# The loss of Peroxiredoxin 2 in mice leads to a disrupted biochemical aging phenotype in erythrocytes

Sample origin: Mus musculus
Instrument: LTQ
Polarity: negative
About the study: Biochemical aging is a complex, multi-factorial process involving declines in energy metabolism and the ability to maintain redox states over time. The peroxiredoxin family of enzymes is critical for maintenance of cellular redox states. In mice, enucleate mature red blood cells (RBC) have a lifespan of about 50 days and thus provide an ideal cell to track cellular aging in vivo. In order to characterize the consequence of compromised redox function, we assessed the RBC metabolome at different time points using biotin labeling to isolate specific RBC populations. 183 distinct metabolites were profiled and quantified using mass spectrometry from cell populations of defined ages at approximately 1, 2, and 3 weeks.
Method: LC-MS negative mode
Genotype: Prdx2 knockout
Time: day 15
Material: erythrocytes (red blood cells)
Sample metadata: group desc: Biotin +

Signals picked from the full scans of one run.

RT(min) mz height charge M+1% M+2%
3.62 222.2 2.4e3 - - -
3.62 415.0 1.8e3 - - -
3.62 417.4 1.8e3 - - -
3.62 502.5 1.6e3 - - -
3.62 359.6 1.5e3 - - -
3.62 514.4 1.4e3 - - -
3.63 512.9 4.5e3 - - -
3.63 329.5 2.0e3 - - -
3.63 679.3 1.6e3 - - -
3.63 487.2 1.6e3 - - -
3.63 494.4 1.4e3 - - -
3.63 221.1 4.1e3 - - -
3.63 224.1 3.2e3 - - -
3.63 480.9 1.5e3 - - -
3.63 374.9 1.4e3 - - -
3.63 488.5 1.4e3 - - -
3.64 327.4 1.9e3 - - -
3.64 343.1 1.9e3 - - -
3.64 517.8 1.4e3 - - -
3.64 485.0 1.3e3 1 45 -
3.65 326.4 3.2e3 - - -
3.65 524.2 2.8e3 1 37 -
3.65 543.0 1.9e3 - - -
3.66 325.2 6.6e3 - - -
3.66 344.4 1.5e3 - - -
3.66 286.6 2.9e3 - - -
3.66 274.2 1.9e3 - - -
3.66 363.0 1.9e3 - - -
3.66 323.0 1.8e3 - - -
3.66 370.8 1.4e3 - - -
3.66 331.6 1.3e3 - - -
3.67 342.2 2.0e3 - - -
3.67 417.0 1.9e3 - - -
3.68 518.1 1.7e3 - - -
3.68 468.7 1.7e3 - - -
3.68 479.1 1.5e3 - - -
3.68 441.6 1.4e3 - - -
3.68 645.2 1.4e3 - - -
3.68 520.7 1.4e3 - - -
3.68 268.2 1.4e3 - - -
